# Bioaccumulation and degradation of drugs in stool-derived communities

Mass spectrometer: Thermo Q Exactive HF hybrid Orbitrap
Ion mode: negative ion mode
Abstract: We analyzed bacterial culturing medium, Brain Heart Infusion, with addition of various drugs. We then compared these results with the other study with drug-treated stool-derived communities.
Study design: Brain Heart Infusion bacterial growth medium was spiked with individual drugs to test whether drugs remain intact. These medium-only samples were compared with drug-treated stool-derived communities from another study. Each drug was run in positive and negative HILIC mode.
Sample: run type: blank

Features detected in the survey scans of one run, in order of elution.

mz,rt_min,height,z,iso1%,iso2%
188.9327,0.63,2.4e5,-,-,-
180.8991,0.63,2.3e5,-,-,-
386.8415,0.63,2.2e5,1,15,-
131.0342,0.63,1.3e5,-,-,-
340.8357,0.63,1.2e5,-,-,-
276.0177,0.63,7.9e4,-,-,-
285.9086,0.63,6.2e4,-,-,-
326.8300,0.63,5.4e4,-,-,-
233.9705,0.63,4.7e4,-,-,-
126.8802,0.63,4.5e4,-,-,-
194.9051,0.63,4.5e4,-,-,-
215.0509,0.63,3.7e4,-,-,-
150.0012,0.63,3.5e4,-,-,-
269.0221,0.63,3.4e4,-,-,-
140.9853,0.64,1.7e5,-,-,-
109.0399,0.64,5.0e4,-,-,-
225.0154,0.64,3.6e4,-,-,-
108.0446,0.64,3.0e4,-,-,-
326.9035,0.65,4.3e4,-,-,-
237.0156,0.65,3.6e4,-,-,-
92.9191,0.65,3.4e4,-,-,-
183.0070,0.65,3.3e4,-,-,-
399.0275,0.65,3.2e4,-,-,-
138.9869,0.65,4.7e4,-,-,-
330.8072,0.65,4.0e4,-,-,-
337.8613,0.65,3.7e4,-,-,-
165.0221,0.65,3.0e4,-,-,-
202.0799,0.66,3.7e4,-,-,-
148.9421,0.66,3.3e4,-,-,-
191.8547,0.67,1.1e5,-,-,-
239.9031,0.67,7.0e4,-,-,-
191.0557,0.67,6.9e4,-,-,-
262.0021,0.67,5.5e4,-,-,-
338.8595,0.67,5.1e4,-,-,-
384.8458,0.67,4.1e4,-,-,-
83.0493,0.67,4.1e4,-,-,-
234.9465,0.67,3.9e4,-,-,-
429.0369,0.67,3.7e4,-,-,-
305.0052,0.67,3.3e4,-,-,-
110.0240,0.67,3.0e4,-,-,-
365.0070,0.67,2.9e4,-,-,-
297.0173,0.67,2.7e4,-,-,-
247.0199,0.67,2.6e4,-,-,-
244.9755,0.67,1.7e5,-,-,-
101.0600,0.67,8.7e4,-,-,-
143.8644,0.67,7.8e4,-,-,-
185.8653,0.67,6.6e4,-,-,-
109.0098,0.67,6.0e4,-,-,-
261.9657,0.67,5.0e4,-,-,-
221.0817,0.67,4.9e4,-,-,-
90.9327,0.67,4.2e4,-,-,-
123.9013,0.67,3.2e4,-,-,-
155.8736,0.67,2.6e4,-,-,-
179.0556,0.68,7.1e4,-,-,-
339.8384,0.68,5.6e4,-,-,-
431.0157,0.68,4.0e4,-,-,-
366.8571,0.68,3.7e4,-,-,-
122.8933,0.68,3.4e4,-,-,-
283.0014,0.68,3.4e4,-,-,-
168.8864,0.69,1.1e5,-,-,-
339.2001,0.69,7.4e4,-,-,-
199.8864,0.69,5.8e4,-,-,-
190.9785,0.69,5.1e4,-,-,-
335.8911,0.69,4.9e4,-,-,-
138.9062,0.69,4.9e4,-,-,-
261.0778,0.69,4.5e4,-,-,-
124.9542,0.69,4.2e4,-,-,-
312.1722,0.69,3.2e4,-,-,-
431.0520,0.69,2.5e4,-,-,-
146.9652,0.69,1.7e5,-,-,-
302.9811,0.69,1.2e5,-,-,-
315.8334,0.69,6.5e4,-,-,-
353.8490,0.69,4.7e4,-,-,-
110.9750,0.69,4.2e4,-,-,-
225.0379,0.69,4.1e4,-,-,-
293.0246,0.69,3.1e4,-,-,-
121.0099,0.69,2.9e4,-,-,-
118.0403,0.69,2.7e4,-,-,-
258.9160,0.70,2.5e5,-,-,-
140.9853,0.70,1.5e5,-,-,-
248.9218,0.70,1.4e5,-,-,-
275.9061,0.70,6.9e4,-,-,-
307.8561,0.70,6.2e4,-,-,-
404.8465,0.70,3.5e4,-,-,-
205.9229,0.70,3.3e4,-,-,-
341.8358,0.70,3.3e4,-,-,-
94.9798,0.70,3.3e4,-,-,-
98.9383,0.70,3.1e4,-,-,-
77.0035,0.70,2.5e4,-,-,-
197.8894,0.71,1.5e5,-,-,-
224.9086,0.71,1.3e5,-,-,-
163.9281,0.71,1.3e5,-,-,-
141.8673,0.71,1.1e5,-,-,-
292.8964,0.71,1.0e5,-,-,-
197.9628,0.71,8.4e4,-,-,-
267.8745,0.71,6.1e4,-,-,-
213.0152,0.71,6.1e4,-,-,-
212.8844,0.71,5.3e4,-,-,-
248.8870,0.71,5.3e4,-,-,-
482.7892,0.71,3.9e4,-,-,-
170.8836,0.71,3.6e4,-,-,-
388.8413,0.71,3.5e4,-,-,-
211.0608,0.71,3.5e4,-,-,-
119.9462,0.71,2.8e4,-,-,-
409.0503,0.71,2.7e4,-,-,-
195.9056,0.71,2.5e4,-,-,-
112.9634,0.71,2.3e5,-,-,-
111.0080,0.71,2.2e5,-,-,-
189.0400,0.71,1.6e5,-,-,-
339.0210,0.71,9.8e4,-,-,-
278.0682,0.71,5.9e4,-,-,-
153.8993,0.71,4.9e4,-,-,-
325.0303,0.71,3.3e4,-,-,-
105.0185,0.71,2.9e4,-,-,-
175.9806,0.71,2.6e4,-,-,-
265.8774,0.72,1.5e5,-,-,-
103.9194,0.72,6.2e4,-,-,-
240.8552,0.72,4.7e4,-,-,-
334.8635,0.72,4.7e4,-,-,-
129.9750,0.72,4.4e4,-,-,-
125.0600,0.72,3.4e4,-,-,-
188.9487,0.73,1.6e5,-,-,-
144.9587,0.73,5.0e4,-,-,-
180.9725,0.73,4.6e4,-,-,-
312.9651,0.73,3.5e4,-,-,-
102.0188,0.73,3.4e4,-,-,-
91.0185,0.74,9.0e4,-,-,-
319.2313,0.74,8.5e4,-,-,-
293.1761,0.74,8.4e4,-,-,-
191.9280,0.74,8.4e4,-,-,-
226.9783,0.74,8.1e4,-,-,-
524.9253,0.74,8.0e4,-,-,-
362.9931,0.74,7.6e4,-,-,-
190.9756,0.74,6.7e4,-,-,-
244.9856,0.74,5.7e4,-,-,-
229.0094,0.74,5.6e4,-,-,-
296.9989,0.74,4.3e4,-,-,-
399.0277,0.74,3.9e4,-,-,-
393.0188,0.74,3.8e4,-,-,-
92.0245,0.74,3.6e4,-,-,-
367.0211,0.74,3.6e4,-,-,-
125.0049,0.74,3.4e4,-,-,-
291.2001,0.74,2.2e5,-,-,-
159.0292,0.74,2.0e5,-,-,-
346.0031,0.74,1.7e5,-,-,-
305.2157,0.74,1.5e5,-,-,-
272.9788,0.74,1.1e5,-,-,-
97.0286,0.74,7.7e4,-,-,-
385.0310,0.74,6.8e4,-,-,-
157.0864,0.74,5.3e4,-,-,-
387.0102,0.74,5.2e4,-,-,-
187.0608,0.75,2.0e5,-,-,-
191.0132,0.75,1.7e5,-,-,-
247.0011,0.75,9.1e4,-,-,-
114.9890,0.75,6.9e4,-,-,-
361.0119,0.75,5.0e4,-,-,-
453.0189,0.75,3.4e4,-,-,-
377.1803,0.76,2.2e5,-,-,-
209.0038,0.76,2.1e5,-,-,-
403.9354,0.76,8.8e4,-,-,-
253.0106,0.76,7.5e4,-,-,-
217.0127,0.76,7.3e4,-,-,-
286.9960,0.76,6.3e4,-,-,-
199.0021,0.76,6.2e4,-,-,-
265.0308,0.76,5.2e4,-,-,-
145.0074,0.76,4.7e4,-,-,-
233.0043,0.76,4.2e4,-,-,-
336.9932,0.76,3.9e4,-,-,-
411.0289,0.76,3.9e4,-,-,-
377.0247,0.76,3.7e4,-,-,-
377.0434,0.76,3.4e4,-,-,-
96.9592,0.77,1.2e5,-,-,-
190.9932,0.77,7.1e4,-,-,-
309.9585,0.77,6.5e4,-,-,-
237.0354,0.77,6.5e4,-,-,-
98.9549,0.77,6.2e4,-,-,-
158.8460,0.77,6.1e4,-,-,-
395.0345,0.77,6.1e4,-,-,-
199.0219,0.77,5.7e4,-,-,-
411.0461,0.77,5.4e4,-,-,-
82.0698,0.77,4.7e4,-,-,-
230.9596,0.77,2.3e5,-,-,-
369.0443,0.77,2.1e5,-,-,-
165.0187,0.77,1.9e5,-,-,-
335.9741,0.77,1.9e5,-,-,-
113.0235,0.77,1.8e5,-,-,-
140.9853,0.77,1.5e5,-,-,-
325.0119,0.77,1.2e5,-,-,-
147.9384,0.77,7.8e4,-,-,-
319.0571,0.77,7.8e4,-,-,-
307.0196,0.77,7.0e4,-,-,-
285.0168,0.77,6.7e4,-,-,-
351.0451,0.77,6.0e4,-,-,-
397.0137,0.77,5.5e4,-,-,-
367.0034,0.77,5.0e4,-,-,-
281.0049,0.77,5.0e4,-,-,-
251.0148,0.78,8.4e4,-,-,-
254.9899,0.78,8.2e4,-,-,-
147.9414,0.78,7.8e4,-,-,-
276.9921,0.78,6.7e4,-,-,-
